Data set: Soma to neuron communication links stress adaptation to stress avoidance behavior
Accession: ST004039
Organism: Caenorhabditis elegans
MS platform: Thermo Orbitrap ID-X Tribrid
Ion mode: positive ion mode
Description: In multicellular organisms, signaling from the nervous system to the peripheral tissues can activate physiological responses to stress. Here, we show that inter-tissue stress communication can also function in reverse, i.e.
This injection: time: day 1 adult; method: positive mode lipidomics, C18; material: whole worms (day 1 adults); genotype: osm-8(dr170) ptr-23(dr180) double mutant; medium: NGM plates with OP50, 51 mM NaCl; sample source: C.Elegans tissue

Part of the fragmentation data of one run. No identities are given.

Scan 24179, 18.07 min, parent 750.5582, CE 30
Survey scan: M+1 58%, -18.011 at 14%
88.1119|100; 448.3460|5

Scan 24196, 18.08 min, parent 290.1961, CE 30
169.0857|100; 187.9775|37; 143.1534|36; 78.0814|33; 100.1246|31

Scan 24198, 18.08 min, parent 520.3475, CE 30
88.1120|100; 102.1274|60; 184.0989|44; 212.9337|39; 466.2303|38; 101.0010|37

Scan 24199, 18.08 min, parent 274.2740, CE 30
274.2745|100; 101.0596|19; 113.0601|18; 63.8902|13; 260.8004|13; 194.7926|13

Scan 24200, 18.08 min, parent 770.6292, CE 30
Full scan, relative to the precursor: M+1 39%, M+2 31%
573.8081|100; 171.1168|98; 208.4869|95; 82.5117|93

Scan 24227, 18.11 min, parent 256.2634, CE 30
256.2631|100; 50.6187|13; 66.2225|12; 194.0089|12; 54.2354|12; 90.8086|12; 204.2977|11

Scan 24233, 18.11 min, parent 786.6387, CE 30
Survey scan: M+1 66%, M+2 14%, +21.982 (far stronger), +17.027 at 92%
184.0737|100; 776.7551|29; 711.5391|24; 629.6175|23

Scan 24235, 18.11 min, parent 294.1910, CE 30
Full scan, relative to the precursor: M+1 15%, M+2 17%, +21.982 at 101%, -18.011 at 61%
116.3547|100; 90.6780|99

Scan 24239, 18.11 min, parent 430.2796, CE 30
88.1120|100; 177.7890|27; 214.2745|26; 63.0583|25; 66.9910|24; 276.2152|23; 190.8149|22; 265.9420|21

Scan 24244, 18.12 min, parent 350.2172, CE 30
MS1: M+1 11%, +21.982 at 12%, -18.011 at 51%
231.8424|100; 74.9662|96; 180.7114|96; 60.8811|93; 283.5573|93; 263.6345|89; 92.4331|87; 53.8777|86; 101.0754|84; 81.6185|78; 58.1594|76

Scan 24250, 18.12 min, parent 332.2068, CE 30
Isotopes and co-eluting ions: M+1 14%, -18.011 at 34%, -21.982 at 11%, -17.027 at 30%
88.1118|100; 124.2161|60; 92.4704|57; 121.2678|52; 84.2111|49

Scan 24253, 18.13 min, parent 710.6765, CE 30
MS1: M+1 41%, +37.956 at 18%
88.1123|100; 594.3561|81; 179.0927|81; 242.2650|76; 303.0620|74

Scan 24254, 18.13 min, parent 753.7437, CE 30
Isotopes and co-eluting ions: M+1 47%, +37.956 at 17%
102.1274|100; 184.0733|26

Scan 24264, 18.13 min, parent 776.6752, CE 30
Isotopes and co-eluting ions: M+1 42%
88.1119|100; 184.0739|80; 133.0856|43; 114.8461|32

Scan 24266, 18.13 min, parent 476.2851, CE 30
88.1117|100; 59.0604|50; 309.7609|44; 433.1041|40; 71.0965|38

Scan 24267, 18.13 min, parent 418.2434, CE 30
88.1119|100; 102.1277|46; 74.0964|46; 59.0604|40; 367.2153|33; 265.9270|32

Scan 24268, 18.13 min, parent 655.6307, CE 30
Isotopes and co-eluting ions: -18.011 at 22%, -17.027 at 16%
251.2571|100; 637.6313|93; 250.2531|88; 286.2744|48; 88.1121|44; 619.6237|43; 268.2621|41; 354.6729|36; 584.2411|34

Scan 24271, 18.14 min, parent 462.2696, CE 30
88.1119|100; 102.1275|92; 393.7882|31; 211.2410|30; 320.6638|30; 445.3899|29

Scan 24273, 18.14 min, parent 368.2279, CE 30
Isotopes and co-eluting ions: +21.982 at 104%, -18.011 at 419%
88.1122|100; 108.8501|93; 92.0460|90

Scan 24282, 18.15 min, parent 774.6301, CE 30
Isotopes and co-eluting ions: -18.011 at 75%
184.0737|100; 197.0805|74; 715.6212|42; 139.8853|30; 639.9452|28; 194.2397|27

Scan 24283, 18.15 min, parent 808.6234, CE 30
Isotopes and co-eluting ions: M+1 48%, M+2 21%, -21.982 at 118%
808.6226|100; 776.6030|63; 184.0740|32; 391.9577|14

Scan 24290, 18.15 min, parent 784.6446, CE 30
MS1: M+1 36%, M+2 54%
184.0733|100; 335.3800|52; 542.3627|52; 185.7958|48

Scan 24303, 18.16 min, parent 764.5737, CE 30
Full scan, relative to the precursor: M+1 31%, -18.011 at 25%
102.1276|100; 393.4011|7; 316.7674|6; 88.1127|6; 289.1503|6; 124.0130|6

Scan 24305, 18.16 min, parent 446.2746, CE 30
88.1120|100; 102.1280|30; 80.0432|18; 76.9475|16

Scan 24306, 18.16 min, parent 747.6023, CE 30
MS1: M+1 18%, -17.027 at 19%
197.0806|100; 198.0835|50; 81.0695|42; 149.1319|41; 199.0871|40; 630.4561|37; 111.8533|33

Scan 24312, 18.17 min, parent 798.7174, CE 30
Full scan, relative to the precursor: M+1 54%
113.0603|100; 184.0727|52; 173.0820|45; 433.4545|39; 393.7796|34; 87.9170|32

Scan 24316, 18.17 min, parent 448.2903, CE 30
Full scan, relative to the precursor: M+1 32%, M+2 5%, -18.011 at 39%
88.1119|100; 74.0966|15; 238.7596|13; 121.1443|12

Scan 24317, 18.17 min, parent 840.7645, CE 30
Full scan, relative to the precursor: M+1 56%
88.1119|100; 699.6307|5

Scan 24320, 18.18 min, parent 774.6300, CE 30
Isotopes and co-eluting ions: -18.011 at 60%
715.6199|100; 184.0727|47; 603.5673|29; 696.1408|17; 192.0388|12

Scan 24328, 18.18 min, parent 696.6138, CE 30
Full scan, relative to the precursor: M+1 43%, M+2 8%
88.1121|100; 447.1531|59; 256.7384|57; 128.0282|54

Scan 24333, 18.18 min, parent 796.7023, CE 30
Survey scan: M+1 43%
173.0814|100; 113.0597|94; 737.6064|83; 108.0068|81; 336.8427|62

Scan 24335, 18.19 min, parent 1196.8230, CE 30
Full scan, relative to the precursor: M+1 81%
133.8833|100; 678.7054|98; 401.4691|95; 837.1023|94; 721.1312|94; 270.7719|92; 1008.7778|92; 507.8262|92; 552.8354|92; 151.8941|90; 400.6765|90; 226.0530|89; 427.3347|88; 527.7130|88; 162.1976|87; 613.8813|87; 220.7838|87; 183.1881|86; 782.1939|86; 208.2061|85; 391.0565|85; 237.8574|82

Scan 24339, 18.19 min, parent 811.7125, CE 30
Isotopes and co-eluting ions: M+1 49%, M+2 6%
184.0735|100; 250.2551|83; 433.5265|46; 177.9070|46; 369.2915|45

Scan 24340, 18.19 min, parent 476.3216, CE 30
88.1118|100; 59.0603|56; 120.0034|27; 451.5238|26; 217.8655|25

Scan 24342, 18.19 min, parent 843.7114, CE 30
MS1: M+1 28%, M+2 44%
250.2526|100; 184.0727|49; 251.2564|40; 645.6356|35; 238.2523|20; 663.6481|13; 647.6534|9; 644.6296|9; 633.6365|9; 239.2571|8; 95.0848|7; 268.2643|7

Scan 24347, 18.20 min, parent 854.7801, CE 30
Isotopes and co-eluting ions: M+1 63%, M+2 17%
102.1274|100; 184.0737|9; 509.8281|8; 354.2173|8; 531.8467|8; 739.5577|7; 376.1170|7; 103.9175|7; 356.9433|7

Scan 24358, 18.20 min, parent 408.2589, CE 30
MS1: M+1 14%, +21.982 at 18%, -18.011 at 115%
195.1232|100; 131.2287|79; 89.4995|76; 54.2481|72; 120.2389|65; 229.9914|63; 166.2318|59

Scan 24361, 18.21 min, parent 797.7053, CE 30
737.6058|100; 184.0727|96; 459.7024|51; 176.9309|43

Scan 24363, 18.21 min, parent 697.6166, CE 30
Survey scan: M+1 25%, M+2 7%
88.1121|100; 111.0440|27; 129.0543|20; 323.3624|13

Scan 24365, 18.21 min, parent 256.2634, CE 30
256.2634|100; 117.8339|16; 61.1603|13; 51.6788|13; 127.5297|12; 55.0283|12; 79.1179|12; 70.5562|11; 181.4476|10; 124.4134|10

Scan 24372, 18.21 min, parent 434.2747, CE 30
88.1117|100; 74.0964|30; 59.0604|24; 366.1873|15

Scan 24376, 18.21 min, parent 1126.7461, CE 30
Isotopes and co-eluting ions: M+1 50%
119.0856|100; 154.6422|67; 165.7353|63; 304.4917|63; 121.3238|61; 141.5127|58

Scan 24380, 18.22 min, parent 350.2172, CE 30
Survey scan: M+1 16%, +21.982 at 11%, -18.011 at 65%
54.0976|100; 77.2236|85; 192.0230|76; 101.1572|75; 51.6453|63

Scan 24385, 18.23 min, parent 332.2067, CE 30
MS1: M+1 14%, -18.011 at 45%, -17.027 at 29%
88.1120|100; 169.0862|48; 119.6030|40; 98.3259|38; 208.8313|36; 63.8061|35; 195.6138|34; 62.4771|32; 95.6533|31

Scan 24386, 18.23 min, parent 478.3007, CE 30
88.1119|100

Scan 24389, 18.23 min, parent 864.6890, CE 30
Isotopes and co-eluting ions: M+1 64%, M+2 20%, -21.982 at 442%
864.6879|100; 184.0737|11; 96.0775|6; 470.3119|3; 679.2878|2; 91.0140|2

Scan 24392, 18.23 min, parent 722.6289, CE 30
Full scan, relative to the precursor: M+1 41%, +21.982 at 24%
260.3327|100; 166.3466|100; 80.5387|98; 294.2437|97; 142.8298|87; 82.8620|84

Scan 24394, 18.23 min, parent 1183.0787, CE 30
279.2420|100; 326.7459|90

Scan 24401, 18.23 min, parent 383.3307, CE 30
383.3295|100; 88.1121|33; 338.3897|23; 102.1273|22; 101.0586|21; 368.8841|20; 225.1701|20; 195.2414|19; 204.0698|19; 171.8964|19

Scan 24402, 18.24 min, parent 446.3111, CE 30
88.1119|100; 102.1276|41; 99.2209|10; 88.3898|9; 226.5675|9; 435.6788|8; 146.5541|8; 261.6530|8; 73.7460|7

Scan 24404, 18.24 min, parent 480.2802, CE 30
88.1119|100; 89.1154|17; 55.7550|9; 66.3904|9; 64.8687|8; 66.8975|8

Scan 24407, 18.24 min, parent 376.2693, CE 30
88.1118|100; 74.0964|22; 87.5779|13; 56.5148|12

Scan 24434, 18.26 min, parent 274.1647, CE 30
211.1326|100; 73.9643|68; 97.8617|59

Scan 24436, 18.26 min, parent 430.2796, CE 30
88.1117|100; 102.1278|34; 95.6698|15; 230.7721|14; 299.4721|13

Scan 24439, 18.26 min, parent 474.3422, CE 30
88.1119|100; 102.1274|22; 74.0963|17; 59.0603|17

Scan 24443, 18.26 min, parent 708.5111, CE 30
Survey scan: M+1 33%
551.3247|100; 607.3939|75; 495.2670|61; 88.1119|55; 663.4591|33; 439.2009|16; 190.7948|15

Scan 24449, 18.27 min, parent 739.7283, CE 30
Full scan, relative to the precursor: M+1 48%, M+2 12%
88.1119|100

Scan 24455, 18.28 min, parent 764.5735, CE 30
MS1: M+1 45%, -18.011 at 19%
102.1274|100; 88.1118|4

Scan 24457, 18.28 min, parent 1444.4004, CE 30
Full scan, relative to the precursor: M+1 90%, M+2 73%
355.0709|100; 184.0728|91; 359.0276|45; 285.0078|38; 356.0703|38; 299.0630|33; 225.0439|29; 281.0516|26; 341.0203|25; 357.0689|25; 869.7202|17; 328.1401|16; 429.4860|15

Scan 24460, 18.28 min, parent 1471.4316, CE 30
184.0737|100; 746.4639|46; 350.1732|44; 496.4904|37

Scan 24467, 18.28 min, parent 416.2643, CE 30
88.1121|100; 119.0850|30; 67.7897|21; 52.6586|20; 74.0962|20; 54.3344|19; 239.6040|18

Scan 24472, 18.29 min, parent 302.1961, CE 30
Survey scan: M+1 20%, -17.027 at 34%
62.8291|100; 54.9345|93

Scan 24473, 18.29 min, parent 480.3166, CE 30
88.1119|100; 295.1191|12; 198.2157|12; 228.9934|11; 120.8680|11; 115.9760|10; 104.1443|10
